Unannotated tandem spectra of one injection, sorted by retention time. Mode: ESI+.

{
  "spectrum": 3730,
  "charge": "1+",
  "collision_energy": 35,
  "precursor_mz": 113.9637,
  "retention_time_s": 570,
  "masses": [100.0241,91.0571,90.9474,82.0135,80.0341,79.0540,79.0207,73.0465,72.9369,71.0289,69.0696,62.9895,62.0235,58.9976,58.0650,55.0540,44.0130,42.0337],
  "heights": [4,24,8,6,23,4,3,27,13,100,4,4,6,4,4,4,4,12]
}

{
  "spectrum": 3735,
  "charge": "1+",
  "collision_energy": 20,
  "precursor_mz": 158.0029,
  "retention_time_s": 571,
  "masses": [158.0025,125.0022,114.9712,106.9917,102.0910,98.0683,97.0074,95.0852,78.9968,56.9646,55.9343],
  "heights": [4,42,8,100,6,3,23,4,27,6,7]
}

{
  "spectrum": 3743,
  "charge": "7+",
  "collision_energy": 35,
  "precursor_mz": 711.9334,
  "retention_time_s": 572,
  "masses": [831.9061,831.4061,830.9084,830.6801,823.9276,822.3994,778.8895,778.3860,778.1462,777.8955,777.6473,773.6437,749.3856,659.3464,659.1459,658.9459,658.7450,638.9240,638.5232,149.6107,129.1020,106.0497],
  "heights": [32,73,82,28,27,37,27,47,46,38,29,29,35,43,100,69,38,33,47,31,50,55]
}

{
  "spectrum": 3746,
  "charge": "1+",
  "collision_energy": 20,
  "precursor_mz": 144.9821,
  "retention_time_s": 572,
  "masses": [144.9819,131.9614,122.0189,121.9659,104.0084,103.9553,62.9288],
  "heights": [3,5,100,92,18,47,16]
}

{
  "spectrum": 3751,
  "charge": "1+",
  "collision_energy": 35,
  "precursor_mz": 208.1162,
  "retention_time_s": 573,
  "masses": [132.0522,121.0839,108.0523,104.0573,102.9701,84.9595,42.0337],
  "heights": [4,53,4,6,8,100,5]
}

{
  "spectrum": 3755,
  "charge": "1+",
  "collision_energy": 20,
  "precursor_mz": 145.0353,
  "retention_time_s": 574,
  "masses": [131.9614,122.0190,121.9659,104.0084,103.9553,93.0364,75.0258,62.9288],
  "heights": [5,100,82,17,43,4,4,15]
}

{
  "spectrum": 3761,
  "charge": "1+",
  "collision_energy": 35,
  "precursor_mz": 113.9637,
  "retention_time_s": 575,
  "masses": [100.0240,91.0571,90.9474,82.0135,80.0341,79.0539,73.0465,72.9369,71.0288,69.0696,62.0236,58.9976,58.0649,55.0540,44.0130,42.0337,41.0384,40.9871],
  "heights": [5,22,5,8,18,4,27,9,100,5,12,6,3,4,4,13,4,3]
}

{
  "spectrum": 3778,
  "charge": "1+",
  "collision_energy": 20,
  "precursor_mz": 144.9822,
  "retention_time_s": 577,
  "masses": [144.9820,131.9615,122.0190,121.9659,104.0085,103.9554,93.0364,75.0259,62.9289],
  "heights": [3,6,95,100,19,54,3,3,17]
}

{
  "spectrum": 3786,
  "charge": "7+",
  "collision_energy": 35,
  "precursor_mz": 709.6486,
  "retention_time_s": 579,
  "masses": [831.4083,830.9053,826.9326,826.6829,826.4319,822.4050,821.9051,778.3851,774.3990,774.1488,773.8979,773.6475,769.8909,656.3529,656.1492,655.9490,655.7485,655.5480,635.5262,635.3255,129.1022,106.0498],
  "heights": [65,68,32,44,40,33,28,31,37,47,51,30,28,32,67,88,100,47,40,41,54,59]
}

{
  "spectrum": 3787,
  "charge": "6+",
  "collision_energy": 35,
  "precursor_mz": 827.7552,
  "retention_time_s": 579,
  "masses": [1005.4507,993.5082,950.8163,936.4783,935.9760,831.9096,831.4091,830.9071,826.1829,825.2567,825.0898,822.4153,819.6860,819.4350,774.1497,773.8994,773.6490,769.6450,769.3952,745.3891,226.1193,129.1024],
  "heights": [26,39,25,44,46,26,68,88,29,30,34,27,26,33,49,67,42,34,34,28,30,100]
}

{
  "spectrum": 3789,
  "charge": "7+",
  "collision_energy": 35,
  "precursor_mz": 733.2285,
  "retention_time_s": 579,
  "masses": [831.9078,831.4062,830.9040,826.9315,826.4323,822.9045,822.4016,821.9012,801.4035,800.9029,778.8840,778.3851,677.7518,677.5519,677.3503,673.9480,673.7480,671.3489,655.9473,655.7476,129.1019,106.0496],
  "heights": [46,85,100,25,25,30,37,35,27,29,30,38,41,52,61,26,32,30,26,36,59,76]
}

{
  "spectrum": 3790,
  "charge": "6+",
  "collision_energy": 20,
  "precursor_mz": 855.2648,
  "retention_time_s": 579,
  "masses": [855.2645,852.7682,852.5995,852.4330,852.2665,852.1000,851.9332,851.7672,849.5991,849.4317,849.2637,849.0987,848.9307,846.4320,846.2606,846.0950,845.9289,843.0935,832.2571,832.0897,828.4271,828.0925],
  "heights": [100,1,4,16,18,23,14,5,2,2,3,4,3,1,2,1,2,1,1,1,1,1]
}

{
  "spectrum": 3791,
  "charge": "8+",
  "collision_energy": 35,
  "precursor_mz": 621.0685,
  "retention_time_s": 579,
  "masses": [826.6816,826.4308,778.8856,778.3840,774.1487,773.8973,773.6468,769.3911,656.3531,656.1487,655.9484,655.7476,655.5471,638.7301,638.5305,635.7261,635.5253,635.3253,635.1245,585.2519,129.1021,106.0497],
  "heights": [18,19,26,36,20,35,23,18,22,45,79,100,65,29,18,18,28,37,23,21,27,50]
}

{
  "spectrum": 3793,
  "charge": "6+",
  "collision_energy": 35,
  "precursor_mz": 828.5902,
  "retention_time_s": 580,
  "masses": [993.5042,936.9766,936.4752,935.9735,831.9069,831.4067,830.9043,826.9324,826.6824,826.4301,825.4216,822.4128,819.6827,774.3977,774.1479,773.8964,773.6465,769.8922,769.6431,745.3861,226.1186,129.1020],
  "heights": [31,31,50,45,33,81,83,33,36,36,46,33,32,42,65,72,31,40,38,30,30,100]
}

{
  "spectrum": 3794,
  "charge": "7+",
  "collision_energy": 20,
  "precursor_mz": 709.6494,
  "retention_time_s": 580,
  "masses": [831.4052,830.9039,810.9130,810.7494,810.5820,810.4150,810.2476,709.6494,707.9365,707.7905,707.6464,707.5057,707.3613,707.2192,707.0758,695.0702,694.9296,694.7840,661.7473,661.5461,661.3457,661.1450],
  "heights": [5,8,2,12,12,19,7,100,3,3,4,9,7,10,4,2,3,4,3,8,10,8]
}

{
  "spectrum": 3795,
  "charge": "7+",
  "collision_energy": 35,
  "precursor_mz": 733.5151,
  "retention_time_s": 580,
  "masses": [831.9075,831.4069,830.9052,826.4318,822.9023,822.4044,821.9058,801.4015,801.1530,778.8870,778.3858,677.7513,677.5529,677.3502,677.1499,671.7495,660.7398,657.1298,655.9465,217.0820,129.1021,106.0497],
  "heights": [51,86,100,34,32,36,33,29,34,40,36,24,43,80,25,23,25,23,43,27,62,79]
}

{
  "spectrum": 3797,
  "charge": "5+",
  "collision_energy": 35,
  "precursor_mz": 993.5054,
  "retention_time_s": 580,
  "masses": [1149.0908,1148.8385,1148.5886,1148.3386,1102.2385,1101.9052,1101.5714,1031.8590,1005.4478,993.5060,990.5056,990.3000,990.1024,989.9007,972.4962,936.9840,831.4083,830.9042,826.6786,244.1289,226.1183,129.1019],
  "heights": [28,38,66,25,19,31,21,25,22,100,28,22,34,23,25,30,23,31,19,36,33,100]
}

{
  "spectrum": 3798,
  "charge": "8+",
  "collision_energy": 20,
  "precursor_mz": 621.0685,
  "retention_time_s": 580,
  "masses": [695.5012,695.3579,695.2147,695.0717,694.9285,694.7858,694.6426,692.4990,691.0731,676.7809,676.6375,676.4943,676.3510,621.0674,619.4432,619.3176,619.1927,619.0679,618.9425,608.3142,608.0640,106.0496],
  "heights": [20,27,52,100,59,77,11,6,8,7,12,6,8,7,10,31,47,24,36,8,6,12]
}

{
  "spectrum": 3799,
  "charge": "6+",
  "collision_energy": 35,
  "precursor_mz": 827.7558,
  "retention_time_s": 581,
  "masses": [993.8460,993.5050,951.1467,936.9780,936.4747,908.1376,831.9078,831.4061,830.9047,825.4219,822.4148,819.9322,819.6821,774.3976,774.1470,773.8962,770.1450,769.8914,769.6439,745.3876,226.1186,129.1020],
  "heights": [27,28,24,41,35,25,37,61,61,26,21,37,27,49,41,38,21,29,28,21,32,100]
}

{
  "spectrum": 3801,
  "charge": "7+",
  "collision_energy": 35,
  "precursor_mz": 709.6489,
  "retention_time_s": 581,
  "masses": [831.9089,831.4078,830.9041,826.9312,826.6811,822.4050,819.9311,774.6490,774.3973,774.1473,773.8964,769.8909,745.6367,656.3510,656.1480,655.9474,655.7473,638.9307,635.5242,178.2880,129.1020,106.0497],
  "heights": [45,78,54,33,55,33,30,32,45,65,63,32,42,52,100,95,71,38,35,30,66,73]
}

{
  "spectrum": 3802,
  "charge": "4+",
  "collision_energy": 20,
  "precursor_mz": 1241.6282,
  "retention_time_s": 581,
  "masses": [1241.6306,1237.6276,1237.3766,1237.1294,1230.6245,138.0197,138.0128,137.9920,137.9852,137.9645,137.9576,137.9368,137.9300,137.9021],
  "heights": [100,1,1,1,1,1,2,1,3,1,3,1,2,1]
}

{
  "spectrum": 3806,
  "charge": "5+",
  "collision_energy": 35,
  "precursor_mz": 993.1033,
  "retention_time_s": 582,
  "masses": [1148.8384,1148.5880,1148.3372,1148.0873,1144.0834,1101.9049,1101.5704,1031.5253,1005.4461,993.1052,990.2953,990.1027,989.9019,977.5159,972.4971,936.9817,936.4791,831.4097,830.9037,244.1289,226.1186,129.1019],
  "heights": [39,77,63,25,23,30,36,37,28,26,23,32,56,20,25,20,22,21,31,30,36,100]
}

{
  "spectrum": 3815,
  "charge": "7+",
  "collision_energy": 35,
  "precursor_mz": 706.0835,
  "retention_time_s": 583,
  "masses": [888.9640,888.4630,887.9615,887.3633,886.3603,811.2418,811.0416,788.8256,788.6252,788.4246,788.2246,788.0237,785.0225,784.8226,774.4180,774.2178,774.0170,773.8160,773.3130,706.0818,569.2558,129.1018],
  "heights": [23,54,58,24,63,17,25,19,54,100,59,35,17,23,35,57,42,23,17,28,23,20]
}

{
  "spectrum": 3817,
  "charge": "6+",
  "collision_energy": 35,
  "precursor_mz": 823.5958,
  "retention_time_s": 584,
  "masses": [985.5287,985.2781,985.0280,984.7765,967.7694,967.5188,967.2700,967.0164,945.5029,917.0789,916.8771,916.6772,888.9644,888.4629,887.9613,887.3630,886.3606,823.5947,820.7607,820.5926,226.1188,129.1021],
  "heights": [35,51,57,25,24,38,39,21,18,32,37,35,33,82,100,23,50,80,22,24,20,43]
}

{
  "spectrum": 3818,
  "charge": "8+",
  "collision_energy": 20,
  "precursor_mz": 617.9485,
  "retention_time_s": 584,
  "masses": [707.3813,707.2144,707.0471,706.8802,706.7126,690.3629,690.2195,690.0767,689.9331,689.7901,689.6463,676.2041,676.0363,675.8697,675.7023,657.1891,657.0223,617.9491,615.9483,615.8237,615.6989,615.5740],
  "heights": [3,7,7,10,5,5,11,16,18,18,5,4,6,6,3,4,4,100,4,5,4,4]
}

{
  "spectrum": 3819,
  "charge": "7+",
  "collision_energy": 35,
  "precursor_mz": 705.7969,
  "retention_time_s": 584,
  "masses": [888.9648,888.4630,887.9616,887.3635,886.3608,811.0413,810.8405,810.6411,788.6254,788.4247,788.2247,788.0233,784.6219,774.4184,774.2175,774.0175,773.8168,773.3124,757.3175,756.6099,569.2555,129.1020],
  "heights": [23,52,67,21,70,19,31,18,41,65,100,65,30,22,33,63,39,20,17,20,23,25]
}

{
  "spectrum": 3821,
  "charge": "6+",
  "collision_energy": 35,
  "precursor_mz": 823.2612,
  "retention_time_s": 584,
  "masses": [1052.0479,1013.2986,985.5292,985.2783,985.0285,984.7778,967.7703,967.5198,967.2687,967.0186,917.0793,916.8781,916.6777,888.9644,888.4630,887.9619,886.3598,823.2607,592.3110,244.1290,226.1185,129.1019],
  "heights": [19,17,20,51,65,36,22,29,39,25,17,37,32,29,69,100,47,35,21,16,18,47]
}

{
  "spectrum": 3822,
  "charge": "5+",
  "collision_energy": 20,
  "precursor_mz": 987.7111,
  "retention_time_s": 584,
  "masses": [987.7187,985.1115,984.7127,979.5103,976.5109,109.8558,109.8336,109.8163,109.8114,109.7942,109.7893,109.7672,109.7449],
  "heights": [100,4,2,3,2,3,7,2,9,3,10,5,2]
}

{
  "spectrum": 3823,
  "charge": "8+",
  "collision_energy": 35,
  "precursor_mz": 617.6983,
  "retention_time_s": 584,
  "masses": [888.4628,887.9622,788.8262,788.6249,788.4251,788.2246,774.4176,774.2173,774.0175,764.4011,764.2330,764.0668,707.2147,706.8796,694.5417,690.0762,676.0359,675.8693,657.3560,657.1890,657.0224,569.2560],
  "heights": [52,74,55,91,91,98,54,78,73,88,46,61,51,51,51,58,59,60,68,82,70,100]
}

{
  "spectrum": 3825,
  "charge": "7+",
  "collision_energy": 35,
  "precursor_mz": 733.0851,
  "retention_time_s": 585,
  "masses": [832.4101,831.9077,831.4056,830.9044,826.6816,822.9010,822.4014,801.4048,801.1530,778.8875,778.3843,773.8961,677.7516,677.5521,677.3503,677.1508,674.1483,655.9477,655.7465,217.0820,129.1019,106.0496],
  "heights": [25,35,86,100,28,24,37,27,28,39,33,26,41,57,53,39,24,27,40,26,50,71]
}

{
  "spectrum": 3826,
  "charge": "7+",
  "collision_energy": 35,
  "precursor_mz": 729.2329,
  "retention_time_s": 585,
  "masses": [888.4637,887.9620,887.3633,886.3613,810.2311,810.0297,809.8298,806.6285,806.4279,804.2276,804.0281,803.8262,795.8226,795.6222,788.4243,774.2184,773.3132,721.5147,717.3705,569.2558,149.6152,129.1021],
  "heights": [55,64,45,100,50,89,41,33,42,35,36,29,45,35,27,30,27,54,33,32,42,35]
}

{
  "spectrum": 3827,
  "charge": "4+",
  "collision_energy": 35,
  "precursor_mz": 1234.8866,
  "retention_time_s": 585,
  "masses": [1538.8107,1528.1265,1527.7917,1527.4579,1527.1228,1526.7889,1456.7651,1413.0858,1410.7164,1234.8885,1231.1361,1230.8853,1230.6364,1230.3870,1230.1327,1208.8779,1178.1189,1177.8682,1145.5938,244.1290,226.1186,129.1019],
  "heights": [8,23,41,46,36,10,7,8,8,100,8,17,21,19,11,10,9,13,8,18,20,35]
}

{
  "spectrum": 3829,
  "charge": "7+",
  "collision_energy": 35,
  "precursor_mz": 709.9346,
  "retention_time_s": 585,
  "masses": [831.9077,831.4064,830.9040,826.6808,826.4288,821.9004,778.3835,774.1472,773.8957,773.6466,769.6434,769.3945,656.1482,655.9478,655.7473,655.5471,638.9288,638.7296,635.5252,635.3243,129.1021,106.0497],
  "heights": [33,69,75,30,27,37,30,41,44,34,37,27,53,100,79,40,32,30,38,32,46,57]
}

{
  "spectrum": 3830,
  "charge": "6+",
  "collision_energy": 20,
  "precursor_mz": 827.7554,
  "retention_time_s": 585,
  "masses": [827.7584,825.7540,825.4215,825.2531,825.0869,824.9186,820.5876,820.4205,149.6218,149.6083],
  "heights": [100,3,4,5,3,3,5,3,2,3]
}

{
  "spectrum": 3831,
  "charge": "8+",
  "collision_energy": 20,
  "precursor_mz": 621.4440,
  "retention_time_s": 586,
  "masses": [695.5023,695.3579,695.2146,695.0716,694.9284,694.7855,694.6420,691.0731,690.9290,690.7864,676.7803,676.6364,676.4942,676.3516,621.4442,619.4428,619.3173,619.1926,619.0674,618.9423,618.8171,106.0496],
  "heights": [9,23,64,61,100,89,16,7,11,8,7,9,10,9,26,12,27,29,43,40,10,12]
}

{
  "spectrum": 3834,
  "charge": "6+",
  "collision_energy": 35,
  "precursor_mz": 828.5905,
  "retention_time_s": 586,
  "masses": [993.5028,936.9746,936.4734,935.9713,831.9059,831.4050,830.9029,828.5892,826.9317,826.6805,826.4299,825.4199,822.4127,819.9308,819.6812,774.3964,774.1463,773.8953,773.6459,769.6426,226.1185,129.1018],
  "heights": [45,28,54,49,33,84,79,44,47,47,41,36,37,38,34,38,50,58,31,34,32,100]
}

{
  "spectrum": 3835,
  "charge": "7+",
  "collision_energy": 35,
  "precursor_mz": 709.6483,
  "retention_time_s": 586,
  "masses": [950.8150,831.4073,830.9040,826.6812,826.4290,826.1796,822.4023,821.9015,778.8852,778.3839,774.1454,773.8961,773.6459,769.8836,769.3910,656.1484,655.9481,655.7467,655.5461,635.1226,129.1020,106.0497],
  "heights": [22,55,67,24,39,27,30,28,19,30,28,36,37,21,38,27,54,100,70,24,43,53]
}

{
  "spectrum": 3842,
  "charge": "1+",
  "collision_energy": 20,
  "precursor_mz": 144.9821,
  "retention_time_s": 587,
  "masses": [144.9818,131.9614,122.0190,121.9659,104.0084,103.9554,75.0259,62.9288],
  "heights": [4,6,80,100,15,55,4,17]
}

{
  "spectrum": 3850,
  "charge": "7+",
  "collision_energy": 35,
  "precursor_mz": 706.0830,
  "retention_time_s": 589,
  "masses": [888.9630,888.4629,887.9619,887.3632,886.3603,811.0414,810.8419,788.6251,788.4246,788.2241,788.0237,784.8222,774.4175,774.2171,774.0176,773.8161,773.3126,770.6139,757.3172,706.0829,569.2562,129.1019],
  "heights": [24,63,86,35,79,43,29,81,100,90,34,25,38,52,50,21,22,22,19,47,30,36]
}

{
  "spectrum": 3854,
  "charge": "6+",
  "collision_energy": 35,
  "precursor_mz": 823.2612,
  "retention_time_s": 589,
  "masses": [985.7799,985.5306,985.2796,985.0284,967.7700,967.5196,967.2691,967.0175,945.5036,917.2812,917.0782,916.8784,916.6774,888.9650,888.4633,887.9619,887.3638,886.3607,820.7595,820.5923,226.1186,129.1020],
  "heights": [25,51,48,59,26,54,46,30,24,27,39,46,33,42,89,100,28,60,24,24,26,50]
}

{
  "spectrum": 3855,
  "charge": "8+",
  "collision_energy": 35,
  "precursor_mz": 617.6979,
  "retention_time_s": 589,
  "masses": [888.4623,887.9612,788.6254,788.4249,788.2246,788.0246,774.4180,774.2181,774.0169,764.4003,764.2339,764.0665,707.0463,706.8796,676.0358,675.8690,657.3551,657.1885,657.0221,656.8541,569.2559,129.1020],
  "heights": [43,61,70,100,79,37,38,59,85,36,45,46,37,43,36,66,44,59,74,36,84,38]
}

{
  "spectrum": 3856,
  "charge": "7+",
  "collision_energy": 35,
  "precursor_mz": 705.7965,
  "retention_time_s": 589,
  "masses": [985.0246,888.9639,888.4631,887.9611,887.3630,886.3602,810.8418,788.6244,788.4247,788.2242,788.0235,784.8208,784.6201,774.4177,774.2183,774.0170,773.8156,773.3145,757.3163,657.1884,569.2552,129.1018],
  "heights": [15,17,51,69,24,62,38,31,54,100,55,15,17,24,43,66,36,17,13,14,28,21]
}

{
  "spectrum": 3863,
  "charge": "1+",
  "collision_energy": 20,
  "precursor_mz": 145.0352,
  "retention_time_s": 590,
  "masses": [131.9615,122.0190,121.9659,104.0084,103.9553,93.0364,75.0258,62.9288],
  "heights": [7,72,100,15,52,4,4,17]
}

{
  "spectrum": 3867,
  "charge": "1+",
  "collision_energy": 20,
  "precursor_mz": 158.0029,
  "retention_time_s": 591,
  "masses": [125.0023,121.0935,114.9714,106.9917,97.0074,96.9607,95.0853,78.9968,63.0954,55.9344],
  "heights": [40,4,9,100,19,5,11,22,3,7]
}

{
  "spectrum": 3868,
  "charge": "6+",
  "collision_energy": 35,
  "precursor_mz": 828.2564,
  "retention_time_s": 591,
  "masses": [993.5023,950.8153,936.4767,935.9720,901.7955,831.4063,830.9056,826.6794,826.4335,825.2595,825.0867,819.6829,774.3992,774.1490,773.8958,773.6445,769.6413,244.1294,149.6257,149.6159,149.6057,129.1020],
  "heights": [49,30,53,45,25,87,83,27,36,26,44,27,34,48,45,29,34,24,29,44,38,100]
}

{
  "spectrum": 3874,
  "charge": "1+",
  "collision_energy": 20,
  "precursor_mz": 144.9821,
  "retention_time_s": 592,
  "masses": [144.9819,131.9615,122.0190,121.9659,104.0084,103.9554,93.0364,75.0259,62.9289],
  "heights": [4,7,82,100,17,55,4,5,19]
}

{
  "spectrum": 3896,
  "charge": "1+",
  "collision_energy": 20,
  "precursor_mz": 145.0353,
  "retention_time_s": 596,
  "masses": [131.9615,122.0190,121.9659,104.0084,103.9553,93.0364,75.0259,62.9289],
  "heights": [7,69,100,13,54,5,5,18]
}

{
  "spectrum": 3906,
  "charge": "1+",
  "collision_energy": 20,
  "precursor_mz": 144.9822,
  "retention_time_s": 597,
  "masses": [144.9819,131.9614,122.0189,121.9659,104.0084,103.9553,93.0364,75.0258,62.9288],
  "heights": [4,7,80,100,15,51,6,6,17]
}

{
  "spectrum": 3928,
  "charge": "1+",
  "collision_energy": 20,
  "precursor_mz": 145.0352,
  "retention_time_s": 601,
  "masses": [131.9615,122.0190,121.9659,104.0085,103.9554,93.0364,75.0259,62.9289],
  "heights": [6,61,100,11,54,5,5,18]
}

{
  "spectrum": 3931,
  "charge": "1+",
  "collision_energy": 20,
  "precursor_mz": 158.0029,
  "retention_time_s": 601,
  "masses": [140.0527,125.0022,123.0802,115.9639,114.9712,106.9917,97.0074,95.0853,92.8588,78.9968,55.9343],
  "heights": [4,47,3,4,10,100,19,26,4,22,8]
}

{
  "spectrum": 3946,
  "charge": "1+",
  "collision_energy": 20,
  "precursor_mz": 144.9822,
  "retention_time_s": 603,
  "masses": [144.9818,131.9614,122.0189,121.9659,104.0084,103.9553,93.0363,75.0258,62.9288],
  "heights": [4,7,70,100,15,48,7,7,16]
}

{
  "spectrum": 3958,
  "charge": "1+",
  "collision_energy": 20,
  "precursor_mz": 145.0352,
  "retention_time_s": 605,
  "masses": [131.9615,122.0190,121.9659,104.0085,103.9554,93.0364,75.0259,62.9289],
  "heights": [5,64,100,13,52,6,7,18]
}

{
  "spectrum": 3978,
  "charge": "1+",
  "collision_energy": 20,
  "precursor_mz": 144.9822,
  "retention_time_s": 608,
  "masses": [144.9818,131.9614,122.0189,121.9659,104.0084,103.9553,93.0364,75.0259,62.9288],
  "heights": [4,5,64,100,14,53,8,10,18]
}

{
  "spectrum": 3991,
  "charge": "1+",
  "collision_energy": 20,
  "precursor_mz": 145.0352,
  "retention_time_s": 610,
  "masses": [131.9614,122.0189,121.9659,104.0084,103.9553,93.0364,81.0141,75.0258,62.9288],
  "heights": [6,59,100,11,54,8,3,8,17]
}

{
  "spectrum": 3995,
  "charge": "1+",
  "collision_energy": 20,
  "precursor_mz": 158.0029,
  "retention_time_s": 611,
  "masses": [135.9902,125.0022,121.8701,114.9713,106.9916,97.1319,97.0073,95.0852,78.9967,69.0696,59.9706,55.9342],
  "heights": [4,40,4,7,100,4,16,11,23,3,3,5]
}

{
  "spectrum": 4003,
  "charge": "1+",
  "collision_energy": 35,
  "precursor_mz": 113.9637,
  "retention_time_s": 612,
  "masses": [100.0241,91.0571,82.0135,80.0341,73.0466,72.9369,71.0289,69.0696,62.0236,58.9976,43.0177,42.0337],
  "heights": [4,16,7,13,17,4,100,3,11,4,4,10]
}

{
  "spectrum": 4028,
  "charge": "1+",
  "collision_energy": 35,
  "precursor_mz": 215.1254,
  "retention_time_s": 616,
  "masses": [215.1251,195.9066,109.0648,98.9840,97.0646,95.0852,94.9914,93.0365,81.0699,75.0259,69.0943,68.9947,65.9773,43.0177],
  "heights": [88,36,59,63,54,93,51,100,84,99,35,38,40,90]
}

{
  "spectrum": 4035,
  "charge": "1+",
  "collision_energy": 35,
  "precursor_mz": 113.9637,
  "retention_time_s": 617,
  "masses": [100.0240,91.0571,82.0135,80.0341,73.0466,72.9368,71.0289,69.0696,62.0236,58.9976,42.0337],
  "heights": [4,14,7,16,14,4,100,3,10,5,11]
}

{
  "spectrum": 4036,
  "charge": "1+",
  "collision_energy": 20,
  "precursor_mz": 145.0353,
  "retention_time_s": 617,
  "masses": [131.9615,122.0190,121.9659,104.0084,103.9553,93.0364,81.0141,75.0258,62.9288],
  "heights": [6,51,100,9,53,8,3,9,18]
}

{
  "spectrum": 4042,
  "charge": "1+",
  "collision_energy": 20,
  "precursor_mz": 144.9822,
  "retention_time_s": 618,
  "masses": [144.9819,131.9613,122.0189,121.9658,104.0084,103.9553,93.0363,81.0140,75.0258,62.9288],
  "heights": [5,6,58,100,12,52,9,5,11,19]
}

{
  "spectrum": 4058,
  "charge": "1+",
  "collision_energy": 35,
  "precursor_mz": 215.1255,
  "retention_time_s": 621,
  "masses": [215.1246,163.0090,97.0647,95.0853,93.0365,81.0697,75.0259,67.0541,66.0974,43.0177,42.9600],
  "heights": [63,32,56,74,44,60,79,33,31,100,28]
}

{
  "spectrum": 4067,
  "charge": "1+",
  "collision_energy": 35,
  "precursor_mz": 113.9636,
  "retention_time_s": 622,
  "masses": [100.0241,91.0571,82.0135,80.0341,79.0540,73.0466,72.9369,71.0289,62.0236,58.9976,42.0337,40.9871],
  "heights": [5,13,8,16,3,16,4,100,11,5,10,3]
}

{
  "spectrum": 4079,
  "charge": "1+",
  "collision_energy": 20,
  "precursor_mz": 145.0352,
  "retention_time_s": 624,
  "masses": [131.9615,122.0190,121.9659,104.0084,103.9554,93.0364,75.0258,62.9288],
  "heights": [7,49,100,9,58,7,9,19]
}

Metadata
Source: Homo sapiens
Instrument: Thermo Orbitrap Fusion Lumos Tribrid
Method: reversed-phase positive mode
Treatment: untreated control
Health: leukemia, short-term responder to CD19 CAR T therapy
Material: CAR-T cells
Sample: outcome: Short term responders
Study: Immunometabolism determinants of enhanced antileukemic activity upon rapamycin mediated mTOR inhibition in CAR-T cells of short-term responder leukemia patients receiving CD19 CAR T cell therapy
